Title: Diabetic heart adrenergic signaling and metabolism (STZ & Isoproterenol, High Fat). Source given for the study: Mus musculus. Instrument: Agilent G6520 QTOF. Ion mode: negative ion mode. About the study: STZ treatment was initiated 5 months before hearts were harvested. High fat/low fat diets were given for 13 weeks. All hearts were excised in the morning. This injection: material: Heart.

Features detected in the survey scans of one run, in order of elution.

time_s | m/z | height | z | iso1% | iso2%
319 | 134.963 | 7.0e2 | - | - | -
320 | 257.908 | 7.9e2 | - | - | -
320 | 230.903 | 7.2e2 | - | - | -
323 | 259.906 | 6.3e2 | - | - | -
324 | 332.252 | 1.0e3 | - | - | -
325 | 288.896 | 6.5e2 | - | - | -
327 | 291.082 | 7.1e2 | - | - | -
328 | 212.068 | 7.2e2 | - | - | -
329 | 120.028 | 8.0e2 | - | - | -
330 | 276.033 | 6.6e2 | - | - | -
330 | 261.113 | 6.3e2 | - | - | -
331 | 173.945 | 7.2e2 | - | - | -
332 | 209.057 | 8.1e2 | - | - | -
332 | 600.208 | 7.0e2 | - | - | -
332 | 430.955 | 7.0e2 | - | - | -
332 | 234.910 | 6.6e2 | - | - | -
334 | 176.971 | 1.2e3 | - | - | -
334 | 202.039 | 6.7e2 | - | - | -
335 | 272.088 | 7.7e2 | - | - | -
335 | 290.047 | 7.2e2 | - | - | -
336 | 465.113 | 1.1e3 | - | - | -
337 | 345.071 | 1.1e3 | - | - | -
337 | 938.950 | 9.8e2 | - | - | -
338 | 327.013 | 8.6e2 | - | - | -
340 | 422.207 | 7.1e2 | - | - | -
342 | 192.057 | 7.9e2 | - | - | -
342 | 280.965 | 7.1e2 | - | - | -
343 | 430.957 | 6.5e2 | - | - | -
343 | 256.221 | 6.4e2 | - | - | -
344 | 209.054 | 8.1e2 | - | - | -
344 | 134.962 | 6.4e2 | - | - | -
347 | 1009.961 | 7.0e2 | - | - | -
347 | 331.075 | 6.5e2 | - | - | -
349 | 262.993 | 9.2e2 | - | - | -
351 | 132.858 | 9.3e2 | - | - | -
351 | 199.792 | 8.0e2 | - | - | -
351 | 230.972 | 6.7e2 | - | - | -
352 | 209.057 | 7.3e2 | - | - | -
352 | 265.133 | 6.4e2 | - | - | -
354 | 330.903 | 8.3e2 | - | - | -
354 | 196.893 | 7.8e2 | - | - | -
354 | 230.901 | 6.6e2 | - | - | -
356 | 176.969 | 9.8e2 | - | - | -
356 | 272.867 | 9.4e2 | - | - | -
356 | 284.251 | 7.6e2 | - | - | -
357 | 265.014 | 9.1e2 | - | - | -
358 | 288.890 | 6.4e2 | - | - | -
358 | 291.075 | 6.4e2 | - | - | -
359 | 465.115 | 1.2e3 | - | - | -
359 | 444.112 | 8.9e2 | - | - | -
360 | 176.885 | 1.2e3 | - | - | -
360 | 265.011 | 7.7e2 | - | - | -
360 | 336.880 | 7.4e2 | - | - | -
360 | 256.220 | 6.8e2 | - | - | -
361 | 212.069 | 7.4e2 | - | - | -
362 | 262.989 | 7.4e2 | - | - | -
363 | 195.893 | 1.0e3 | - | - | -
364 | 636.182 | 1.1e3 | - | - | -
364 | 176.889 | 9.7e2 | - | - | -
364 | 272.090 | 7.0e2 | - | - | -
365 | 984.953 | 9.9e2 | - | - | -
365 | 291.083 | 7.6e2 | - | - | -
365 | 407.136 | 7.2e2 | - | - | -
366 | 265.131 | 6.7e2 | - | - | -
367 | 345.071 | 1.1e3 | - | - | -
369 | 638.180 | 6.5e2 | - | - | -
369 | 198.883 | 6.5e2 | - | - | -
370 | 600.207 | 7.2e2 | 1 | 44 | -
371 | 389.288 | 1.2e3 | - | - | -
371 | 327.011 | 1.1e3 | - | - | -
371 | 227.186 | 7.1e2 | - | - | -
372 | 256.222 | 7.1e2 | - | - | -
372 | 430.953 | 6.3e2 | - | - | -
374 | 312.890 | 7.9e2 | - | - | -
375 | 291.086 | 6.9e2 | - | - | -
375 | 290.050 | 6.7e2 | - | - | -
377 | 188.927 | 7.0e2 | - | - | -
378 | 938.953 | 8.0e2 | - | - | -
378 | 330.902 | 7.0e2 | - | - | -
379 | 965.960 | 8.8e2 | - | - | -
379 | 192.058 | 6.7e2 | - | - | -
380 | 265.011 | 9.1e2 | - | - | -
380 | 196.891 | 8.1e2 | - | - | -
381 | 380.953 | 6.3e2 | - | - | -
382 | 389.286 | 9.4e2 | - | - | -
382 | 984.946 | 7.3e2 | - | - | -
382 | 248.030 | 6.4e2 | - | - | -
383 | 290.045 | 7.6e2 | - | - | -
384 | 316.862 | 8.0e2 | - | - | -
388 | 262.991 | 8.9e2 | - | - | -
388 | 272.086 | 7.7e2 | - | - | -
389 | 519.087 | 8.4e2 | - | - | -
389 | 286.087 | 7.3e2 | - | - | -
389 | 984.966 | 7.3e2 | - | - | -
390 | 138.930 | 7.7e2 | - | - | -
390 | 339.015 | 7.5e2 | - | - | -
390 | 336.879 | 7.5e2 | - | - | -
391 | 286.899 | 8.0e2 | - | - | -
392 | 198.942 | 9.1e2 | - | - | -
392 | 227.187 | 7.8e2 | - | - | -
